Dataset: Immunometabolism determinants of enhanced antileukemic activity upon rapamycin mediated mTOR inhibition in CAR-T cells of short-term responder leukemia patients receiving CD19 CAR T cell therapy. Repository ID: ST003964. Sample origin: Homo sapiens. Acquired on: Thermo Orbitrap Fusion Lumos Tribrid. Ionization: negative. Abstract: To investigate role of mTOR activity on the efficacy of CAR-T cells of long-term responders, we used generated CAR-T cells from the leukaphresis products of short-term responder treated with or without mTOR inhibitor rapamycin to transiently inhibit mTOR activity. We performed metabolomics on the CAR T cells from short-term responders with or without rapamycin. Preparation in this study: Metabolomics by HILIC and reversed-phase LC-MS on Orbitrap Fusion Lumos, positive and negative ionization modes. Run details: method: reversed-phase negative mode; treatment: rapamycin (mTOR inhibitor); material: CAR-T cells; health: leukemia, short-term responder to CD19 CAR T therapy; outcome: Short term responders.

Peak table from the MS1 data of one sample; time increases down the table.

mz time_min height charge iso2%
195.829 1.31 8.9e4 - -
203.844 1.32 2.2e5 - -
138.921 1.32 7.8e4 - -
276.078 1.32 7.4e4 - -
420.023 1.33 2.8e5 1 -
211.831 1.33 1.5e5 - -
163.847 1.34 3.0e5 - -
380.005 1.34 1.8e5 - -
442.005 1.34 1.4e5 - -
161.843 1.34 1.3e5 - -
146.867 1.34 7.6e4 - -
377.087 1.35 6.6e5 1 31
439.088 1.35 2.3e5 1 -
226.840 1.35 1.0e5 - -
154.899 1.36 1.1e5 - -
168.833 1.36 1.0e5 - -
224.840 1.36 9.8e4 - -
156.895 1.36 9.1e4 - -
164.840 1.37 3.9e5 - -
166.836 1.37 2.5e5 - -
222.843 1.37 2.2e5 - -
178.879 1.37 1.6e5 - -
168.851 1.37 1.4e5 - -
190.863 1.37 1.2e5 - -
180.876 1.37 1.1e5 - -
163.840 1.37 1.1e5 - -
304.708 1.37 9.7e4 - -
262.765 1.37 7.4e4 - -
245.044 1.38 5.6e5 1 -
188.867 1.38 1.9e5 - -
295.737 1.38 1.7e5 - -
226.086 1.38 1.2e5 - -
260.768 1.38 9.2e4 - -
337.753 1.38 8.1e4 - -
196.843 1.39 2.6e5 - -
124.992 1.39 2.3e5 - -
297.734 1.39 1.9e5 1 61
277.771 1.39 1.8e5 - -
198.840 1.39 1.5e5 - -
339.750 1.39 9.5e4 - -
323.758 1.39 9.4e4 - -
420.651 1.39 8.8e4 - -
314.737 1.39 8.6e4 - -
413.651 1.40 6.3e5 - -
411.654 1.40 5.6e5 - -
126.905 1.40 4.0e5 - -
415.648 1.40 3.9e5 - -
441.683 1.40 3.2e5 1 71
439.686 1.40 3.1e5 - -
174.888 1.40 2.5e5 - -
409.658 1.40 2.4e5 - -
321.761 1.40 1.6e5 - -
417.645 1.40 1.5e5 - -
437.689 1.40 1.4e5 - -
418.607 1.40 1.1e5 - -
176.885 1.40 9.6e4 - -
445.677 1.40 8.7e4 - -
279.794 1.40 7.6e4 - -
434.581 1.40 7.5e4 - -
241.794 1.41 2.8e5 - -
254.854 1.41 1.4e5 - -
305.817 1.41 1.3e5 - -
194.875 1.41 1.1e5 - -
416.610 1.41 1.1e5 - -
243.791 1.42 1.7e5 - -
279.768 1.42 1.7e5 - -
190.905 1.42 8.4e4 - -
128.882 1.42 7.6e4 - -
290.089 1.43 1.5e5 - -
197.895 1.43 8.1e4 - -
231.864 1.44 5.8e5 - -
233.861 1.44 1.8e5 - -
188.908 1.45 2.1e5 - -
186.866 1.45 1.8e5 - -
170.871 1.45 1.6e5 - -
172.868 1.45 1.0e5 - -
189.871 1.45 1.0e5 - -
126.881 1.46 1.0e5 - -
482.103 1.47 1.7e5 1 -
136.895 1.47 1.3e5 - -
332.797 1.47 1.0e5 - -
247.858 1.47 8.0e4 - -
348.791 1.47 7.5e4 - -
342.825 1.47 1.8e5 - -
251.822 1.47 1.8e5 - -
187.874 1.47 1.5e5 - -
199.899 1.47 1.4e5 - -
227.895 1.48 5.1e5 - -
197.902 1.48 3.8e5 - -
136.910 1.48 1.3e5 - -
164.927 1.48 1.1e5 - -
204.902 1.48 1.1e5 - -
165.844 1.48 1.1e5 - -
309.880 1.48 1.0e5 - -
223.902 1.48 9.8e4 - -
276.109 1.48 8.4e4 - -
164.957 1.49 3.6e5 - -
180.900 1.49 2.2e5 - -
358.820 1.49 1.0e5 - -
275.880 1.49 8.5e4 - -
232.940 1.49 8.3e4 - -
285.909 1.49 7.9e4 - -
257.879 1.49 7.7e4 - -
127.870 1.50 4.0e5 - -
352.854 1.50 3.0e5 - -
261.851 1.50 2.8e5 1 -
221.903 1.50 1.5e5 - -
115.004 1.50 1.3e5 - -
229.874 1.50 1.2e5 - -
307.856 1.50 7.7e4 - -
125.873 1.51 6.5e5 - -
219.863 1.51 1.7e5 - -
221.842 1.51 1.6e5 - -
265.851 1.51 1.6e5 - -
239.903 1.51 1.2e5 - -
267.848 1.51 1.1e5 - -
213.873 1.51 9.3e4 - -
255.822 1.52 7.0e5 - -
135.902 1.52 3.8e5 - -
153.869 1.52 3.2e5 - -
219.846 1.52 2.6e5 - -
259.816 1.52 2.1e5 - -
275.089 1.52 2.0e5 - -
163.897 1.52 1.9e5 - -
155.866 1.52 1.9e5 - -
119.908 1.52 1.6e5 - -
137.899 1.52 1.2e5 - -
159.860 1.54 4.3e5 - -
136.892 1.54 3.6e5 - -
321.016 1.54 2.6e5 - -
288.958 1.54 2.6e5 - -
248.987 1.55 5.0e5 - -
250.984 1.55 3.1e5 - -
135.895 1.55 1.3e5 - -
344.975 1.55 1.1e5 - -
253.991 1.55 9.2e4 - -
313.995 1.55 7.7e4 - -
346.972 1.55 7.7e4 - -
259.016 1.56 4.0e5 - -
310.987 1.56 3.3e5 - -
122.894 1.56 2.4e5 - -
284.026 1.56 1.6e5 - -
330.946 1.56 1.5e5 1 29
311.055 1.56 1.5e5 - -
468.127 1.56 1.4e5 - -
312.984 1.56 1.1e5 - -
408.963 1.56 1.1e5 - -
276.018 1.56 8.8e4 - -
214.018 1.56 8.6e4 - -
389.003 1.56 8.3e4 - -
275.010 1.56 8.1e4 - -
703.310 1.56 8.1e4 1 -
183.887 1.56 7.7e4 - -
180.057 1.56 7.4e4 - -
146.046 1.57 6.9e5 1 -
400.139 1.57 6.6e5 1 -
141.913 1.57 6.6e5 - -
123.946 1.57 6.3e5 - -
427.292 1.57 6.3e5 1 -
338.139 1.57 6.2e5 1 34
207.044 1.57 6.0e5 - -
351.176 1.57 6.0e5 1 41
114.934 1.57 4.6e5 - -
225.055 1.57 4.0e5 - -
420.099 1.57 4.0e5 1 7
341.147 1.57 3.8e5 1 63
260.023 1.57 3.8e5 1 31
124.122 1.57 3.6e5 - -
137.036 1.57 3.6e5 - -
304.178 1.57 3.2e5 - -
103.920 1.57 2.9e5 - -
416.156 1.57 2.8e5 1 -
215.026 1.57 2.8e5 - -
315.050 1.57 2.6e5 1 -
118.927 1.57 2.6e5 - -
143.910 1.57 2.3e5 - -
249.995 1.57 2.1e5 - -
224.047 1.57 1.9e5 - -
463.269 1.57 1.8e5 - -
123.902 1.57 1.8e5 - -
268.031 1.57 1.7e5 - -
384.145 1.57 1.7e5 - -
302.163 1.57 1.6e5 - -
558.064 1.57 1.6e5 1 -
462.161 1.57 1.5e5 - -
552.421 1.57 1.5e5 - -
346.173 1.57 1.4e5 - -
211.039 1.57 1.4e5 - -
406.127 1.57 1.3e5 - -
369.005 1.57 1.3e5 - -
251.993 1.57 1.2e5 - -
419.164 1.57 1.1e5 - -
357.184 1.57 1.1e5 - -
403.148 1.57 1.1e5 - -
372.987 1.57 1.1e5 - -
458.098 1.57 1.0e5 - -
294.150 1.57 1.0e5 - -
217.023 1.57 9.7e4 - -
243.021 1.57 9.2e4 - -
322.023 1.57 9.0e4 - -
106.944 1.57 8.8e4 - -
347.162 1.57 8.5e4 - -
392.178 1.57 7.8e4 - -
276.065 1.57 7.5e4 - -
104.928 1.57 7.5e4 - -
261.013 1.58 1.3e5 - -
250.065 1.58 1.1e5 - -
590.225 1.58 1.1e5 - -
105.936 1.58 9.3e4 - -
216.854 1.59 2.1e5 - -
511.101 1.59 1.3e5 - -
272.053 1.60 1.7e5 - -
190.889 1.60 7.9e4 - -
319.027 1.60 7.5e4 - -
115.921 1.61 6.4e5 - -
431.978 1.61 1.5e5 - -
340.975 1.61 1.4e5 - -
649.226 1.61 1.1e5 1 -
162.894 1.61 9.6e4 - -
144.924 1.62 5.2e5 - -
100.934 1.62 4.5e5 - -
132.923 1.62 2.9e5 - -
501.070 1.62 1.9e5 1 -
173.926 1.62 1.9e5 - -
129.936 1.62 1.7e5 - -
560.073 1.62 1.0e5 - -
622.074 1.62 1.0e5 - -
533.112 1.62 1.0e5 - -
442.988 1.62 1.0e5 - -
582.055 1.62 8.5e4 - -
524.096 1.62 6.4e5 1 5
421.006 1.62 2.9e5 - -
345.011 1.62 2.3e5 - -
166.018 1.62 1.9e5 - -
380.987 1.62 1.9e5 - -
592.084 1.62 1.3e5 - -
101.941 1.62 1.1e5 - -
411.917 1.62 1.1e5 - -
565.940 1.62 9.1e4 - -
527.105 1.62 8.6e4 - -
412.998 1.62 7.7e4 - -
466.015 1.63 6.2e5 1 -
391.016 1.63 3.5e5 - -
647.065 1.63 1.8e5 1 -
532.921 1.63 1.2e5 1 33
506.897 1.63 7.7e4 - -
746.030 1.64 6.7e5 1 9
421.946 1.64 5.8e5 - -
241.892 1.64 5.4e5 - -
434.944 1.64 5.1e5 1 32
512.960 1.64 4.6e5 1 -
692.074 1.64 4.1e5 - -
453.989 1.64 3.4e5 1 -
485.974 1.64 3.3e5 1 -
723.003 1.64 2.4e5 1 -
490.978 1.64 2.0e5 1 -
482.031 1.64 2.0e5 - -
542.950 1.64 1.8e5 1 -
443.986 1.64 1.7e5 - -
496.944 1.64 1.7e5 1 -
768.012 1.64 1.7e5 1 28
502.932 1.64 1.5e5 1 -
437.951 1.64 1.5e5 - -
470.921 1.64 1.5e5 1 65
442.977 1.64 1.5e5 - -
368.038 1.64 1.4e5 - -
134.047 1.64 1.4e5 - -
516.903 1.64 1.4e5 - -
782.007 1.64 1.3e5 1 41
793.044 1.64 1.3e5 1 38
545.905 1.64 1.2e5 - -
480.949 1.64 1.2e5 - -
449.977 1.64 1.1e5 - -
476.014 1.64 1.1e5 - -
544.898 1.64 1.1e5 - -
440.979 1.64 9.8e4 - -
813.077 1.64 9.8e4 - -
1040.182 1.64 9.5e4 - -
436.026 1.64 9.4e4 - -
815.026 1.64 9.0e4 - -
458.033 1.64 8.8e4 - -
791.095 1.64 8.7e4 - -
1062.164 1.64 8.4e4 - -
489.933 1.64 8.3e4 - -
472.003 1.64 8.1e4 - -
844.007 1.64 7.7e4 1 -
518.926 1.64 7.6e4 - -
737.036 1.64 7.5e4 - -
1384.219 1.64 7.5e4 - -
352.853 1.66 4.8e5 1 -
436.051 1.66 2.4e5 - -
239.903 1.66 2.1e5 - -
561.900 1.66 1.9e5 - -
307.856 1.66 1.3e5 - -
132.868 1.66 1.1e5 - -
309.856 1.66 1.1e5 - -
494.955 1.66 9.7e4 - -
540.961 1.66 9.3e4 - -
342.825 1.66 9.2e4 - -
237.930 1.66 8.2e4 - -
420.841 1.67 8.5e4 - -
358.819 1.67 8.0e4 - -
675.122 1.68 4.0e5 1 -
633.238 1.68 3.6e5 - -
167.021 1.69 6.2e5 - -
272.089 1.69 6.0e5 1 -
488.999 1.69 5.7e5 1 -
338.067 1.69 3.9e5 - -
458.070 1.69 3.4e5 - -
386.100 1.69 3.4e5 1 -
540.054 1.69 3.3e5 1 -
384.152 1.69 3.1e5 - -
354.162 1.69 2.8e5 1 -
662.102 1.69 2.6e5 1 -
709.114 1.69 2.6e5 1 -
385.092 1.69 2.6e5 - -
630.113 1.69 2.5e5 1 -
375.063 1.69 2.2e5 1 32
706.051 1.69 2.2e5 1 -
322.152 1.69 2.2e5 - -
655.220 1.69 1.6e5 - -
411.040 1.69 1.3e5 - -
686.150 1.69 1.2e5 - -
344.134 1.69 1.2e5 - -
254.078 1.69 9.9e4 - -
363.992 1.69 9.9e4 - -
118.933 1.69 9.6e4 - -
510.981 1.69 9.2e4 - -
344.033 1.69 9.1e4 - -
480.004 1.69 8.2e4 - -
395.972 1.69 7.7e4 - -
728.034 1.69 7.7e4 - -
166.132 1.69 7.4e4 - -
196.143 1.70 6.1e5 1 -
325.991 1.70 5.9e5 1 -
188.949 1.70 4.0e5 - -
666.072 1.70 2.6e5 1 -
646.170 1.70 2.5e5 1 -
427.984 1.70 2.1e5 - -
404.054 1.70 2.0e5 - -
273.966 1.70 1.9e5 - -
398.188 1.70 1.9e5 - -
613.161 1.70 1.7e5 1 -
635.143 1.70 1.6e5 - -
426.036 1.70 1.5e5 - -
288.066 1.70 1.5e5 - -
339.086 1.70 1.4e5 - -
450.999 1.70 1.3e5 - -
187.001 1.70 1.1e5 - -
413.037 1.70 9.7e4 - -
694.103 1.70 7.6e4 - -
420.123 1.70 7.4e4 - -
157.012 1.71 6.1e5 - -
201.038 1.71 5.6e5 - -
228.049 1.71 4.3e5 - -
429.118 1.71 3.9e5 1 -
384.033 1.71 2.4e5 - -
208.983 1.71 2.3e5 - -
146.983 1.71 2.2e5 - -
178.920 1.71 1.7e5 - -
669.135 1.71 1.6e5 1 -
471.002 1.71 1.6e5 - -
268.978 1.71 1.4e5 - -
144.959 1.71 1.2e5 - -
504.994 1.71 1.2e5 - -
232.976 1.71 1.2e5 - -
130.051 1.71 1.1e5 - -
394.965 1.71 1.1e5 - -
356.993 1.71 1.0e5 - -
229.972 1.71 9.8e4 - -
267.944 1.71 9.0e4 - -
316.984 1.71 8.6e4 - -
234.976 1.71 8.3e4 - -
187.978 1.71 8.2e4 - -
229.952 1.71 7.8e4 - -
449.020 1.71 7.8e4 - -
270.957 1.71 7.6e4 - -
171.947 1.72 6.3e5 - -
213.889 1.72 4.7e5 - -
215.886 1.72 3.2e5 - -
223.918 1.72 2.7e5 - -
239.913 1.72 2.6e5 - -
461.976 1.72 2.6e5 1 -
259.872 1.72 2.4e5 - -
196.957 1.72 2.2e5 - -
369.022 1.72 1.5e5 - -
228.942 1.72 1.4e5 - -
190.950 1.72 1.4e5 - -
350.874 1.72 1.3e5 - -
218.982 1.72 1.3e5 - -
189.957 1.72 1.1e5 - -
506.974 1.72 1.1e5 - -
422.896 1.72 1.1e5 - -
225.915 1.72 1.1e5 - -
273.900 1.72 1.0e5 - -
301.935 1.72 7.4e4 - -
309.113 1.73 1.1e5 - -
446.965 1.73 1.0e5 - -
654.123 1.73 7.5e4 - -
114.027 1.74 3.0e5 - -
